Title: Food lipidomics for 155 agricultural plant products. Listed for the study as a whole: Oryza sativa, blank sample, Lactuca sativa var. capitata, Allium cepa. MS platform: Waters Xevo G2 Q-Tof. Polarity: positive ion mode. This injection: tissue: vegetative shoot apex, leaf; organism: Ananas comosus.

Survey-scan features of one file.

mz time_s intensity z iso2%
562.855 125 9.8e2 - -
628.933 125 8.8e2 - -
259.208 125 7.6e2 - -
336.324 125 6.3e2 - -
571.389 125 1.3e3 - -
197.002 125 4.7e2 - -
170.130 126 1.1e3 - -
540.854 126 3.9e2 - -
628.427 126 1.2e3 - -
190.959 126 8.0e2 - -
1150.786 126 7.5e2 - -
563.380 126 5.9e2 - -
585.412 126 4.6e2 - -
607.407 126 8.9e2 - -
512.404 126 6.8e2 - -
608.929 126 6.2e2 - -
616.403 126 4.2e2 - -
646.453 126 8.1e2 - -
630.438 126 7.3e2 - -
610.271 127 1.6e3 1 -
285.226 127 5.6e2 - -
149.936 127 5.4e2 - -
549.376 127 5.2e2 2 -
630.429 127 4.4e2 - -
608.417 127 1.3e3 - -
188.960 127 8.2e2 - -
312.367 127 6.7e2 - -
357.303 127 4.7e2 - -
586.410 128 1.8e3 - -
1150.762 128 5.9e2 - -
512.427 128 5.9e2 - -
617.420 128 5.1e2 - -
1106.743 128 1.1e3 - -
586.920 128 8.6e2 - -
358.368 128 7.1e2 - -
565.419 130 8.4e2 - -
352.323 130 7.2e2 - -
625.445 130 6.8e2 - -
179.071 130 6.7e2 - -
543.371 130 5.0e2 - -
375.271 130 4.5e2 - -
589.355 130 4.4e2 - -
856.531 130 3.8e2 - -
383.313 130 1.7e3 - -
588.367 130 1.2e3 - -
510.344 130 1.1e3 - -
149.932 130 7.5e2 - -
838.527 130 5.8e2 - -
691.247 130 4.6e2 - -
199.170 130 3.7e2 - -
1022.721 132 2.2e3 - -
510.857 132 3.8e2 - -
616.401 133 5.7e2 - -
569.354 133 5.3e2 - -
466.321 134 2.2e3 - -
337.276 135 2.2e3 - -
602.429 135 1.0e3 - -
608.389 135 9.0e2 - -
587.057 137 6.5e2 - -
300.288 137 3.9e2 - -
849.533 137 3.6e2 - -
420.329 139 2.1e3 - -
827.525 139 9.0e2 - -
188.957 139 7.7e2 - -
494.466 141 1.3e3 - -
806.040 141 1.1e3 - -
827.563 141 7.6e2 - -
386.302 141 4.7e2 - -
510.496 143 1.1e3 - -
581.398 143 7.4e2 - -
1253.014 143 6.1e2 - -
434.346 143 5.9e2 - -
740.492 144 1.5e3 - -
1174.322 144 9.2e2 - -
1174.990 144 8.7e2 - -
881.486 144 8.7e2 - -
708.976 144 7.3e2 2 -
881.742 144 6.4e2 - -
828.603 144 5.9e2 - -
497.484 144 4.5e2 - -
622.451 145 1.7e3 - -
738.478 145 8.8e2 - -
271.273 145 6.1e2 - -
939.763 145 5.0e2 - -
207.157 145 3.7e2 - -
580.391 145 8.8e2 - -
617.423 145 8.5e2 - -
718.991 145 7.2e2 - -
784.575 145 5.7e2 - -
709.953 145 5.0e2 - -
721.462 145 4.6e2 - -
652.444 146 1.1e3 2 -
188.958 146 1.1e3 - -
1015.555 146 6.5e2 - -
687.458 146 5.9e2 - -
129.101 146 4.6e2 - -
675.466 146 3.9e2 - -
303.269 147 8.9e2 1 -
665.439 148 6.6e2 1 -
698.503 148 5.9e2 - -
170.121 148 5.0e2 - -
638.436 148 4.2e2 - -
506.467 149 2.1e3 1 -
607.420 149 1.5e3 2 -
696.496 149 1.0e3 - -
664.946 149 8.4e2 - -
709.462 149 3.6e2 - -
282.278 149 1.6e3 - -
607.410 149 1.5e3 2 -
643.437 149 1.0e3 - -
630.422 149 7.0e2 - -
128.110 149 4.0e2 - -
199.164 149 3.6e2 - -
111.093 149 3.5e2 - -
353.264 150 1.5e3 - -
181.124 150 1.2e3 - -
563.393 150 7.2e2 - -
283.278 150 6.3e2 - -
621.405 152 5.7e2 - -
604.437 152 5.0e2 - -
169.136 152 3.9e2 - -
1134.793 153 1.2e3 - -
1135.781 153 1.1e3 - -
678.466 153 1.0e3 - -
477.388 153 4.3e2 - -
1134.744 153 1.2e3 - -
568.390 153 9.2e2 - -
610.456 153 7.7e2 - -
301.216 153 5.4e2 - -
582.395 153 4.8e2 - -
678.441 153 4.3e2 - -
1162.341 154 1.9e3 3 -
545.875 154 1.8e3 2 -
1095.780 154 1.2e3 - -
1094.775 154 1.1e3 - -
636.430 154 8.8e2 1 -
1164.005 154 4.7e2 - -
617.415 155 9.4e2 - -
567.381 155 9.0e2 - -
561.374 155 4.2e2 - -
636.398 155 4.0e2 - -
523.861 156 2.2e3 2 -
339.285 156 1.6e3 - -
712.511 156 5.3e2 - -
503.862 157 2.0e3 - -
828.536 157 1.9e3 - -
188.955 157 5.4e2 - -
428.376 157 4.5e2 - -
491.358 158 1.2e3 - -
171.148 158 7.9e2 - -
1077.562 158 7.8e2 - -
170.130 158 7.6e2 - -
586.433 158 4.0e2 - -
311.293 159 2.2e3 - -
824.552 160 1.2e3 - -
829.501 160 9.6e2 - -
491.377 160 6.4e2 - -
129.103 161 4.1e2 - -
567.397 163 5.1e2 - -
599.396 165 7.6e2 - -
624.476 166 3.6e2 - -
804.539 167 1.6e3 - -
747.460 167 6.3e2 - -
599.422 167 5.7e2 - -
449.369 169 1.6e3 - -
454.321 169 1.1e3 - -
328.319 169 8.1e2 - -
188.957 169 7.7e2 - -
448.365 171 2.2e3 - -
462.374 171 1.1e3 - -
311.235 171 6.2e2 - -
228.201 172 1.1e3 - -
367.356 172 1.1e3 - -
491.461 172 6.4e2 - -
536.414 172 4.5e2 - -
826.553 173 9.9e2 1 -
491.347 173 5.0e2 - -
492.392 173 4.0e2 - -
567.411 174 7.8e2 1 -
730.468 175 6.6e2 - -
149.928 175 5.7e2 - -
520.352 175 7.1e2 - -
682.511 175 4.5e2 - -
988.623 175 4.1e2 - -
310.310 176 1.1e3 - -
604.425 176 8.3e2 - -
171.148 176 7.9e2 - -
1066.571 176 7.0e2 - -
1077.716 176 6.8e2 - -
823.533 176 8.6e2 - -
171.152 176 6.1e2 - -
838.561 176 5.9e2 - -
221.156 176 5.2e2 - -
666.484 176 4.7e2 - -
1066.552 176 4.3e2 - -
607.419 177 2.0e3 - -
599.407 177 1.4e3 - -
638.469 177 7.6e2 - -
806.547 177 2.0e3 1 -
818.560 177 1.5e3 1 -
